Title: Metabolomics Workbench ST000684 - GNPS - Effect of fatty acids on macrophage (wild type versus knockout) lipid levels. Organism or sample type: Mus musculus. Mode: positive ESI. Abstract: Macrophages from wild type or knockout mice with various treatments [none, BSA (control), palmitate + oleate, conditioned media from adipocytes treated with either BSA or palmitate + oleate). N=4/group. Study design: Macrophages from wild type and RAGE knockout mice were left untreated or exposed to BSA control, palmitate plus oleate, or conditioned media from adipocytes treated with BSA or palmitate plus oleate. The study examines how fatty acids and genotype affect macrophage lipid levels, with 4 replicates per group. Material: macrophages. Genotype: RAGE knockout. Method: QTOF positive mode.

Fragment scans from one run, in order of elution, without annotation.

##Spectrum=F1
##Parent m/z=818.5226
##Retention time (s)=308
Ion m/z  Relative
184.0733  0.359
259.1725  0.099
633.5571  0.203
635.4651  0.472
646.4818  0.100
759.4612  0.999
760.5474  0.292
760.5887  1.000
800.5370  0.094
800.6054  0.139

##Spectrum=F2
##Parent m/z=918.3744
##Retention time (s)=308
Ion m/z  Relative
571.1917  0.034
859.4847  0.064
901.3489  1.000
918.3629  0.128

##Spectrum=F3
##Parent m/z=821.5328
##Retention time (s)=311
Ion m/z  Relative
339.2899  0.981
385.2730  0.580
649.5220  0.053
803.5263  0.078
821.5396  1.000

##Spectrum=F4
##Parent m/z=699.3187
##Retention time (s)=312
Ion m/z  Relative
59.0604  0.289
184.0721  0.993
301.1303  0.275
428.3922  0.246
446.4094  0.902
476.2931  0.259
477.2862  0.259
519.4786  0.631
601.5239  0.291
639.1505  1.000

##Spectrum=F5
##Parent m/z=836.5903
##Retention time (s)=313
Ion m/z  Relative
184.0740  0.138
651.5290  0.032
778.5376  1.000
818.5908  0.053
836.5917  0.584

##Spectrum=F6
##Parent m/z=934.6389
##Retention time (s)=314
Ion m/z  Relative
471.2401  0.055
527.3019  0.095
581.2399  0.051
637.3042  0.073
675.3512  0.040
693.3654  0.115
731.4177  0.079
749.4251  0.182
805.4863  0.059
934.6390  1.000

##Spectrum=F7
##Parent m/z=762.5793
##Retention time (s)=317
Ion m/z  Relative
184.0741  0.161
704.5233  1.000
762.5766  0.239

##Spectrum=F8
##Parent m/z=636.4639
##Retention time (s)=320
Ion m/z  Relative
495.4414  1.000
636.4603  0.657

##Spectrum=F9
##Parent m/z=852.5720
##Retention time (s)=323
Ion m/z  Relative
184.0720  0.197
353.3049  0.341
361.2729  0.380
377.3064  0.486
385.2734  0.283
575.5031  1.000
667.5281  0.091
817.5397  0.099
834.6050  0.422
835.5402  0.463

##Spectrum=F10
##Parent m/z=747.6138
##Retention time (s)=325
Ion m/z  Relative
184.0729  0.256
575.4972  0.031
689.5590  1.000
747.6113  0.184

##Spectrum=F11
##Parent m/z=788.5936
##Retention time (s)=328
Ion m/z  Relative
184.0738  0.135
599.5053  0.152
730.5401  1.000
788.5885  0.245

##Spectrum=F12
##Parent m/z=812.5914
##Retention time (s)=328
Ion m/z  Relative
184.0735  0.137
627.5264  0.112
754.5394  1.000
812.5879  0.284

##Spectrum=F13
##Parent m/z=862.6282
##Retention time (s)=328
Ion m/z  Relative
184.0740  0.110
804.5570  1.000

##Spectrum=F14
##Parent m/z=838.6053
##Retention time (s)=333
Ion m/z  Relative
184.0735  0.126
653.5386  0.045
780.5545  1.000
838.6036  0.297

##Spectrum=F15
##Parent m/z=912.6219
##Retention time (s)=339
Ion m/z  Relative
184.0729  0.089
635.5375  0.729
854.5671  1.000
895.5694  0.197
912.6168  0.406

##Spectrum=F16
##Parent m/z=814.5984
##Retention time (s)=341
Ion m/z  Relative
184.0732  0.233
756.5536  1.000
814.5950  0.945

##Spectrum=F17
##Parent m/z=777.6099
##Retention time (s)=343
Ion m/z  Relative
184.0735  0.148
339.2917  0.010
340.2966  0.018
341.2976  0.012
703.5828  0.008
704.5927  0.008
718.5451  0.013
719.5441  0.156
775.1219  0.008
777.6122  1.000

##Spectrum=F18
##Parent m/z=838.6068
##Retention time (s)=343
Ion m/z  Relative
184.0734  0.114
780.5547  1.000
838.6024  0.267

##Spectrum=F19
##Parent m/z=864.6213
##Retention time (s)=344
Ion m/z  Relative
184.0738  0.138
806.5731  1.000
864.6088  0.412

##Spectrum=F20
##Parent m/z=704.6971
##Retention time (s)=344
Ion m/z  Relative
86.0977  0.042
125.0002  0.106
184.0727  1.000
184.9613  0.058
185.0754  0.390
686.5695  0.205
702.3315  0.081

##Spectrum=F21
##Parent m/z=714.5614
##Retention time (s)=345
Ion m/z  Relative
184.0730  0.504
542.4904  0.178
543.4951  0.034
573.4891  0.176
666.4858  0.365
667.4846  0.052
703.5717  1.000
704.5776  0.172

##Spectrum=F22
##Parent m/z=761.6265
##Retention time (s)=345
Ion m/z  Relative
184.0741  0.239
703.5767  1.000
761.6232  0.145

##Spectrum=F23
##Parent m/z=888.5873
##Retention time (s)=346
Ion m/z  Relative
611.5397  1.000
830.5771  0.134
871.5663  0.323

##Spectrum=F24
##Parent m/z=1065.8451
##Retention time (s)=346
Ion m/z  Relative
184.0725  0.116
666.4790  0.094
703.5695  1.000
704.5677  0.159
725.5568  0.612
726.5611  0.123
1065.8490  0.192

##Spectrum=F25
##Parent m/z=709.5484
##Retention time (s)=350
Ion m/z  Relative
184.0736  0.241
185.0767  0.112
186.0784  0.090
187.0805  0.015
707.2843  0.008
709.5467  1.000

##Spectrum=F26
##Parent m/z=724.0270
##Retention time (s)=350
Ion m/z  Relative
184.0728  0.077
450.3067  0.111
478.3308  0.108
523.4656  0.069
551.4957  0.119
552.5076  0.343
706.5450  0.113
707.5361  0.077
718.5340  0.067
724.0342  1.000

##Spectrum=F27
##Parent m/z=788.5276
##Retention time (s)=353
Ion m/z  Relative
184.0734  0.041
361.2738  0.024
603.5350  0.684
647.5038  0.729
730.5385  0.028
788.5356  1.000

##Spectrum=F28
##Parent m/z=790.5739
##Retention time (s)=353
Ion m/z  Relative
184.0737  0.242
369.3519  0.021
605.5406  0.053
649.5090  0.055
732.5541  0.486
790.5741  1.000

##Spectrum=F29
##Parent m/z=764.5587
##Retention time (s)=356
Ion m/z  Relative
184.0737  0.181
337.2754  0.026
578.5279  0.015
579.5272  0.073
623.5048  0.380
706.5338  0.055
764.5524  1.000

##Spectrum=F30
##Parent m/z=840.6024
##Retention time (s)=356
Ion m/z  Relative
184.0732  0.175
653.5398  0.021
654.5544  0.017
655.5503  0.063
755.5516  0.014
782.5712  0.323
822.6086  0.011
840.6047  1.000

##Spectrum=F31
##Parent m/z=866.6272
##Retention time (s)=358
Ion m/z  Relative
184.0734  0.145
807.5759  0.029
808.5767  0.299
866.6277  1.000

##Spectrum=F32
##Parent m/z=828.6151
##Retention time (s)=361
Ion m/z  Relative
184.0730  0.222
623.5009  0.085
645.4859  0.883
769.4784  1.000
770.5728  0.207

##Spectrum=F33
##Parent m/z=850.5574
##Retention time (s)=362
Ion m/z  Relative
184.0738  0.063
551.5004  0.057
577.5205  0.120
651.5353  0.805
665.5509  0.104
732.5558  0.122
763.4592  0.127
792.5936  0.178
850.5659  1.000

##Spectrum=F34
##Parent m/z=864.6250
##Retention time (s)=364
Ion m/z  Relative
184.0730  0.114
522.5244  0.052
540.5367  0.114
679.5637  0.303
806.5694  1.000
864.6138  0.541

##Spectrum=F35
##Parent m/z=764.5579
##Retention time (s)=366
Ion m/z  Relative
184.0735  0.127
577.5192  0.024
578.5233  0.033
579.5291  0.247
623.5040  0.491
764.5466  1.000

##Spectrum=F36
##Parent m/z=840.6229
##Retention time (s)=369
Ion m/z  Relative
184.0730  0.115
653.5502  0.119
654.5530  0.200
655.5579  1.000
782.5703  0.963

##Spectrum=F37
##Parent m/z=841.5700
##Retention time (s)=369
Ion m/z  Relative
184.0729  0.122
654.5535  0.121
655.5577  0.111
656.5599  0.431
758.5715  0.102
782.5709  0.084
783.5732  1.000
841.5773  0.526

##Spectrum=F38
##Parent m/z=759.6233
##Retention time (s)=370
Ion m/z  Relative
86.0976  0.030
125.0000  0.078
184.0729  1.000
185.0758  0.427
757.1478  0.107

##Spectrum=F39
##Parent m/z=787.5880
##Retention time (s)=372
Ion m/z  Relative
184.0731  0.116
185.0759  0.043
186.0776  0.030
602.5213  0.020
603.5326  0.103
646.4850  0.015
744.4726  0.012
785.0827  0.007
787.5922  1.000

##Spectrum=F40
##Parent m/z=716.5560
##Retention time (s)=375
Ion m/z  Relative
184.0732  0.211
575.5038  1.000
716.5464  0.901

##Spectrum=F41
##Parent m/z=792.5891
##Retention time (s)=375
Ion m/z  Relative
184.0727  0.200
185.0757  0.014
649.5150  0.038
650.5231  0.060
651.5256  0.426
784.5826  0.017
792.5795  1.000

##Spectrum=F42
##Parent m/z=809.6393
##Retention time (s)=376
Ion m/z  Relative
86.0978  0.032
124.9998  0.080
184.0726  1.000
185.0754  0.404
523.3565  0.032
807.0053  0.127

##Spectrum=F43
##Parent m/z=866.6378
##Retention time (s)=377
Ion m/z  Relative
184.0733  0.119
681.5713  0.044
808.5855  1.000
866.6323  0.417

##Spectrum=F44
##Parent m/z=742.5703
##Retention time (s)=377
Ion m/z  Relative
184.0733  0.089
313.2740  0.044
314.2780  0.071
315.2793  0.038
599.5033  0.110
600.5078  0.170
601.5097  1.000

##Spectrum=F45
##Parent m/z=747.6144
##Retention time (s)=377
Ion m/z  Relative
124.9998  0.055
184.0726  1.000
185.0759  0.371
745.1887  0.073

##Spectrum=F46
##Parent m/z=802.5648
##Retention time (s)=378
Ion m/z  Relative
184.0725  0.040
603.5277  0.106
617.5505  0.467
619.5112  0.033
627.5327  0.064
661.5226  0.017
743.4955  0.098
746.5668  0.020
762.5020  0.015
802.5719  1.000

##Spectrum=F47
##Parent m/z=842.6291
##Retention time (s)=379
Ion m/z  Relative
125.0001  0.006
184.0732  0.155
784.5866  0.167
839.9324  0.012
842.6263  1.000

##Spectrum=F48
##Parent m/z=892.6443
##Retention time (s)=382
Ion m/z  Relative
184.0732  0.121
834.6027  1.000
892.6472  0.543

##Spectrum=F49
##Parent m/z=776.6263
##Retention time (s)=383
Ion m/z  Relative
184.0730  0.107
388.2936  0.042
389.2904  0.032
591.5357  1.000
607.5100  0.046
635.5388  0.162
718.5781  0.516

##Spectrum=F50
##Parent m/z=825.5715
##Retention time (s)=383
Ion m/z  Relative
184.0728  0.147
640.5727  0.078
684.5725  0.034
766.5746  0.078
767.5804  1.000

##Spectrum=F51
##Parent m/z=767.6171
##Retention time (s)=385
Ion m/z  Relative
124.9999  0.030
184.0725  0.608
185.0757  0.179
339.2896  0.044
340.2932  0.052
527.3316  0.044
579.5340  0.104
625.5195  0.081
626.5213  1.000
765.1215  0.037

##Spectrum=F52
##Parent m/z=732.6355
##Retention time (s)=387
Ion m/z  Relative
184.0732  1.000
185.0764  0.207
714.5990  0.061

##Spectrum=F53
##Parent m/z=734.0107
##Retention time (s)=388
Ion m/z  Relative
86.0978  0.051
125.0003  0.112
184.0732  1.000
184.8571  0.110
184.9650  0.068
185.0657  0.108
185.1687  0.074
478.3299  0.078
496.3407  0.134
732.2287  0.271

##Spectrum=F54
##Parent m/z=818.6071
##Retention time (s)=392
Ion m/z  Relative
184.0734  0.218
760.5859  0.373
818.6069  1.000

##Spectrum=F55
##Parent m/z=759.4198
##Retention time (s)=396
Ion m/z  Relative
184.0734  1.000
185.0770  0.065

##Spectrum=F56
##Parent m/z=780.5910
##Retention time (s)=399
Ion m/z  Relative
184.0738  0.181
639.5364  1.000

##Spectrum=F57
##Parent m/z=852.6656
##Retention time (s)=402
Ion m/z  Relative
184.0725  0.119
578.5258  0.043
628.5326  0.068
653.5547  0.240
667.5688  0.155
711.5902  0.160
751.5441  0.144
751.5714  0.072
792.4770  0.063
794.6050  1.000

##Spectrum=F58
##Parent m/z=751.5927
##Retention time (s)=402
Ion m/z  Relative
361.2739  0.880
362.2776  0.943
364.2618  0.345
365.2654  0.259
387.2898  0.578
388.2935  0.733
390.2769  0.785
391.2807  0.730
610.5272  1.000
733.5364  0.174

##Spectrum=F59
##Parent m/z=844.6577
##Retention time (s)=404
Ion m/z  Relative
184.0734  0.137
786.6018  1.000
787.6078  0.034

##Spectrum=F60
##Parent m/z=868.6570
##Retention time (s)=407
Ion m/z  Relative
184.0738  0.102
810.6008  1.000
868.6528  0.240

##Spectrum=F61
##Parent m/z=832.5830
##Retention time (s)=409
Ion m/z  Relative
184.0731  0.092
649.5127  0.118
773.5061  0.121
774.6011  0.608
832.5899  1.000

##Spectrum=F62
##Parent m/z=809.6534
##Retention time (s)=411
Ion m/z  Relative
184.0730  0.339
185.0759  0.011
791.6388  0.020
809.6462  1.000

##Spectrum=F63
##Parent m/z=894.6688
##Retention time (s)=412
Ion m/z  Relative
184.0726  0.108
836.6170  1.000
894.6617  0.705

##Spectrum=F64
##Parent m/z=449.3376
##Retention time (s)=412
Ion m/z  Relative
59.0630  0.442
449.3384  1.000

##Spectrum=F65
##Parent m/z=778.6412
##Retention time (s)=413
Ion m/z  Relative
184.0734  0.123
365.2642  0.039
388.2935  0.042
413.3031  0.039
414.3107  0.081
415.3104  0.061
593.5543  0.041
637.5561  1.000
720.5898  0.687

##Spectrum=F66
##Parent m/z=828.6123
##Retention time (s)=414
Ion m/z  Relative
184.0738  0.382
185.0793  0.071
315.2669  0.101
604.5348  0.173
628.5332  0.175
629.5489  0.167
643.5661  0.420
687.5903  1.000
769.5577  0.132
770.6020  0.613

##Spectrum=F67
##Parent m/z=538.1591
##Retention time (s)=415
Ion m/z  Relative
252.2680  0.070
264.2693  0.661
282.0517  0.104
282.2790  0.086
283.0484  0.127
417.0322  0.070
502.4981  0.091
505.0989  0.083
520.5107  1.000
538.1646  0.303

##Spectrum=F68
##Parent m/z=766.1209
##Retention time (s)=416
Ion m/z  Relative
184.0742  0.091
362.2785  0.072
378.2786  0.117
379.2836  0.146
380.2822  0.065
387.2927  0.188
388.2944  0.394
389.2986  0.213
581.5416  0.121
625.5541  1.000

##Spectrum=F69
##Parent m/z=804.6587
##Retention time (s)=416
Ion m/z  Relative
184.0730  0.130
619.5645  0.037
746.6036  1.000
804.6478  0.188

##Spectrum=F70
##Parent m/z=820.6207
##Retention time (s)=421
Ion m/z  Relative
184.0737  0.218
679.5666  0.080
762.6025  1.000
820.6254  0.921

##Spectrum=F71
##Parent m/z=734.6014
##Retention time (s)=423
Ion m/z  Relative
184.0737  0.229
591.5312  0.013
592.5397  0.018
593.5403  0.139
734.5945  1.000

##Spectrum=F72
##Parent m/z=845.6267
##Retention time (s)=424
Ion m/z  Relative
184.0737  0.119
660.5952  0.054
662.5508  0.023
762.6003  0.611
785.5807  0.046
786.5518  0.081
787.5850  0.022
787.6544  0.062
788.6172  0.288
845.6216  1.000

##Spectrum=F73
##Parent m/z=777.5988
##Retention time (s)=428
Ion m/z  Relative
385.2740  0.821
386.2772  1.000
389.3064  0.071
390.2746  0.048
392.2928  0.494
393.2959  0.420
508.2814  0.054
509.2856  0.078
636.5425  0.503
759.5538  0.077

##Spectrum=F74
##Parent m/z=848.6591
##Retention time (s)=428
Ion m/z  Relative
184.0737  0.159
789.6211  0.060
790.6230  0.482
848.6556  1.000

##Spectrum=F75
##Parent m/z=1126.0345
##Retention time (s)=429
Ion m/z  Relative
498.3383  0.184
574.5231  1.000
788.6218  0.117
789.6073  0.033
1108.7509  0.050
1126.0481  0.842

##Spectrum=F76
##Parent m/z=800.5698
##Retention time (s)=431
Ion m/z  Relative
184.0733  0.122
185.0747  0.023
645.4363  0.014
659.5362  0.032
677.5494  0.011
757.5161  0.134
779.5634  0.013
789.6207  0.017
798.0588  0.011
800.5605  1.000

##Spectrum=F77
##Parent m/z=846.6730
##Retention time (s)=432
Ion m/z  Relative
184.0730  0.111
788.6158  1.000
846.6635  0.259

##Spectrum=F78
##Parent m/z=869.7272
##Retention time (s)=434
Ion m/z  Relative
184.0732  0.138
684.6017  0.053
811.6696  1.000
869.7209  0.187

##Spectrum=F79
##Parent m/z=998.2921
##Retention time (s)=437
Ion m/z  Relative
281.0506  0.061
341.0169  0.054
355.0706  0.158
371.1001  0.144
429.0883  0.142
445.1206  0.103
503.1118  0.046
940.6828  0.209
963.2639  0.049
998.2913  1.000

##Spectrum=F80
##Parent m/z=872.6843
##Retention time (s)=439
Ion m/z  Relative
184.0724  0.132
814.6313  1.000

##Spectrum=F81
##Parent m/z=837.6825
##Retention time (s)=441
Ion m/z  Relative
184.0729  0.163
652.5396  0.041
653.5555  0.019
654.5712  0.007
750.6218  0.009
778.5594  0.038
778.6145  0.006
837.6771  1.000

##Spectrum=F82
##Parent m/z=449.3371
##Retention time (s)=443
Ion m/z  Relative
59.0633  0.675
419.3144  0.101
419.8182  0.045
449.3385  1.000

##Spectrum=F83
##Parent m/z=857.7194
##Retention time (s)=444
Ion m/z  Relative
184.0728  0.131
799.6682  1.000
857.7168  0.275

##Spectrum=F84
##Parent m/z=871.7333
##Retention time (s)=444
Ion m/z  Relative
184.0740  0.155
667.6010  0.053
686.6136  0.242
689.5942  0.050
770.5956  0.053
811.5438  0.075
812.5667  0.055
813.5862  0.268
813.6874  1.000
871.7275  0.406

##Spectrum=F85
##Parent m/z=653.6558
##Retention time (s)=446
Ion m/z  Relative
59.0640  0.291
88.1130  1.000
264.2819  0.119
548.5223  0.214
548.5549  0.171
604.5643  0.135
635.5605  0.369
635.5995  0.415
636.4112  0.138
636.6044  0.139

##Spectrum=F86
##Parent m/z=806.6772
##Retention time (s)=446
Ion m/z  Relative
184.0727  0.144
665.5862  0.092
748.6198  1.000

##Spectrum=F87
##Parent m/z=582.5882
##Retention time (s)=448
Ion m/z  Relative
59.0618  0.121
254.2875  0.085
303.1524  0.051
515.4943  0.113
547.5012  0.073
547.5422  0.052
565.4186  0.061
565.5008  0.109
565.5716  0.081
582.5834  1.000

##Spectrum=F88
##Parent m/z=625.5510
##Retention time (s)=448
Ion m/z  Relative
59.0622  0.147
282.2823  0.009
311.2218  0.009
326.2680  0.012
347.2583  0.029
607.5187  0.034
607.5638  0.044
608.4994  0.029
608.5317  0.046
625.5583  1.000

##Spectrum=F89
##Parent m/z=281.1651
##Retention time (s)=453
Ion m/z  Relative
121.0294  0.054
122.0320  0.038
149.0228  0.566
150.0269  0.864
151.0282  1.000
205.0837  0.053
206.0918  0.050
207.0919  0.159
281.1662  0.218

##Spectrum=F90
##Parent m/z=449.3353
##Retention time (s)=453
Ion m/z  Relative
59.0642  1.000
101.1104  0.075
419.8291  0.228

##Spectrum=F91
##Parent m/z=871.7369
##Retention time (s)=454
Ion m/z  Relative
184.0732  0.161
813.6848  1.000
871.7370  0.160

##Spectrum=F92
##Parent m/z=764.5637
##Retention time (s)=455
Ion m/z  Relative
101.1076  0.025
102.1283  0.053
184.0747  0.020
551.3484  0.027
579.5347  0.504
607.3922  0.055
663.4576  0.173
706.5372  0.029
764.5672  1.000

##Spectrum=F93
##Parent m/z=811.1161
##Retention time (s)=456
Ion m/z  Relative
184.0728  0.639
626.5839  0.190
627.5879  0.481
628.5900  0.457
652.6025  0.158
750.5788  0.314
751.5823  0.523
752.5831  0.973
776.5911  0.239
787.6666  1.000

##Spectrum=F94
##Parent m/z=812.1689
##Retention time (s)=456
Ion m/z  Relative
184.0734  0.749
627.5341  0.799
750.5707  0.180
752.5867  0.162
753.5762  0.310
787.6675  0.647
788.6699  0.643
809.6536  0.945
810.6532  1.000
812.1644  0.409

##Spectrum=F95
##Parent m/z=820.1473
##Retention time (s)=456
Ion m/z  Relative
184.0713  0.035
635.5996  0.030
636.6258  0.041
637.6304  0.044
679.5600  0.024
760.6137  0.033
761.6207  0.129
762.6050  0.045
790.6254  0.054
820.1516  1.000

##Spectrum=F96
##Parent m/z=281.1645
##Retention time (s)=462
Ion m/z  Relative
149.0239  0.610
150.0259  0.854
151.0285  1.000
205.0897  0.039
206.0894  0.081
207.0909  0.168
281.1656  0.247

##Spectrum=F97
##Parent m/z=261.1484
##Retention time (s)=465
Ion m/z  Relative
54.9880  0.127
98.9757  1.000
99.9761  0.290
139.9986  0.525
141.0032  0.243
159.0335  0.824
160.0403  0.540
244.1306  0.107
244.1703  0.213
261.1466  0.213

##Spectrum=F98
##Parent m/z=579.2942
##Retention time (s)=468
Ion m/z  Relative
301.1406  1.000
579.2902  0.143

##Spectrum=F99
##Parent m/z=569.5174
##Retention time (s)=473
Ion m/z  Relative
59.0621  0.032
313.2712  0.438
534.5251  0.040
551.5052  1.000
569.5184  0.223

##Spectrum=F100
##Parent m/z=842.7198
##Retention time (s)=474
Ion m/z  Relative
59.0630  0.014
184.0731  0.051
264.2695  0.011
604.6033  0.027
657.5762  0.120
659.5985  0.012
766.6537  0.073
783.5848  0.013
784.6721  0.030
842.7115  1.000
